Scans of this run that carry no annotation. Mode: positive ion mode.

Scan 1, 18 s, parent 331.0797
[89.1082,21%]; [154.0525,21%]; [159.0549,20%]; [164.9302,28%]; [185.1091,20%]; [196.8774,26%]; [205.2020,24%]; [210.8930,23%]; [211.1053,21%]; [212.8518,25%]; [220.8983,19%]; [241.1182,51%]; [254.9519,29%]; [264.8579,21%]; [302.8870,100%]; [314.0827,32%]; [331.0777,27%]

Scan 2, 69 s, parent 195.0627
[52.9743,2%]; [58.0657,27%]; [77.1069,3%]; [84.9598,14%]; [91.8923,3%]; [92.8758,3%]; [101.0486,3%]; [107.0493,6%]; [135.0441,100%]; [136.0385,3%]; [136.0477,9%]; [154.0507,4%]; [172.9522,11%]; [175.8282,3%]; [190.9626,5%]; [195.0629,10%]

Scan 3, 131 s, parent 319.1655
[115.8861,6%]; [126.9707,6%]; [162.8410,6%]; [219.1131,26%]; [256.2708,9%]; [281.8611,7%]; [319.1656,100%]

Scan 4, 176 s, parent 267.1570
[68.8956,6%]; [267.1567,100%]

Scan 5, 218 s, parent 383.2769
[365.2645,7%]; [383.2769,100%]

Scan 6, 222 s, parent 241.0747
[53.0153,1%]; [56.9651,5%]; [70.0072,2%]; [115.0990,2%]; [119.0487,2%]; [147.0445,2%]; [167.0379,3%]; [178.8791,2%]; [185.0487,24%]; [187.0633,2%]; [193.0534,2%]; [197.0483,7%]; [199.0750,4%]; [203.0589,25%]; [205.0546,2%]; [211.0635,10%]; [213.0923,3%]; [215.0938,3%]; [223.0615,16%]; [229.0742,5%]; [241.0746,100%]

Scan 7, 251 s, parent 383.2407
[347.0775,7%]; [383.2392,100%]

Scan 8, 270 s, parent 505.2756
[54.8953,3%]; [93.0703,4%]; [123.0420,4%]; [159.1182,4%]; [253.1423,4%]; [275.1230,100%]; [276.1265,8%]; [291.1397,7%]; [467.2601,8%]

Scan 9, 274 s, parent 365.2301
[303.1904,8%]; [365.2311,100%]

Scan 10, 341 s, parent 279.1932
[57.0599,5%]; [67.0546,11%]; [80.9481,20%]; [81.0703,13%]; [95.0856,12%]; [107.0850,6%]; [109.1011,7%]; [149.0236,12%]; [149.1322,9%]; [199.7694,7%]; [279.1932,100%]

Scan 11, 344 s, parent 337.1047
[64.9778,5%]; [184.9519,4%]; [261.8207,4%]; [314.0590,4%]; [337.1045,100%]

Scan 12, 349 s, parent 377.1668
[56.9653,39%]; [68.9069,3%]; [112.0398,3%]; [152.9520,4%]; [165.8197,3%]; [170.9638,29%]; [188.9745,18%]; [281.1786,19%]; [295.1942,36%]; [299.1895,78%]; [300.1198,3%]; [313.2065,18%]; [317.2003,22%]; [355.7285,3%]; [359.1561,13%]; [370.1352,3%]; [375.0460,3%]; [377.1666,100%]

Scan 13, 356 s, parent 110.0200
[67.0547,2%]; [72.9374,4%]; [77.9990,9%]; [81.0701,2%]; [87.0042,100%]; [88.0043,5%]; [90.9477,3%]; [96.0094,11%]; [97.0095,2%]

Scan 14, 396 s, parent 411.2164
[134.8243,6%]; [144.0043,6%]; [144.1104,6%]; [216.8472,5%]; [247.9406,5%]; [297.1604,6%]; [343.2227,14%]; [411.2150,100%]

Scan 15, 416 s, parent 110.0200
[67.0547,4%]; [72.9374,3%]; [77.9990,12%]; [81.0701,3%]; [86.0065,2%]; [87.0041,100%]; [88.0043,8%]; [90.9476,2%]; [96.0093,12%]; [97.0096,5%]

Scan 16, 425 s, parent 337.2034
[60.9577,7%]; [64.9777,23%]; [337.2045,100%]

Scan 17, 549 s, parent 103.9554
[58.0657,13%]; [62.9295,100%]

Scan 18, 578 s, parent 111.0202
[55.0548,41%]; [63.0802,29%]; [69.0452,45%]; [70.0403,36%]; [70.0655,53%]; [78.9911,35%]; [93.0449,38%]; [93.0701,100%]

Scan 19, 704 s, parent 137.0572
[53.8954,57%]; [121.0878,94%]; [137.0569,100%]

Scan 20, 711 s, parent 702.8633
[90.9767,53%]; [129.9116,4%]; [156.0442,5%]; [158.9642,59%]; [205.8112,6%]; [226.9517,100%]; [235.8297,5%]; [248.7492,5%]; [281.1943,5%]; [294.9395,7%]; [362.9259,21%]; [464.7070,5%]; [536.7870,6%]

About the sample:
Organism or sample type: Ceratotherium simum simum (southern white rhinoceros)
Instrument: Q Exactive
Health: healthy
Sex: female
Setting: zoo
Latitude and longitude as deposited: 32.88 N, 117.23 W
Extract: methanol-water (1:1)
Material: feces
Method: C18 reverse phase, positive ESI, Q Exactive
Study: SD Zoo - Rhino fecal samples 2019
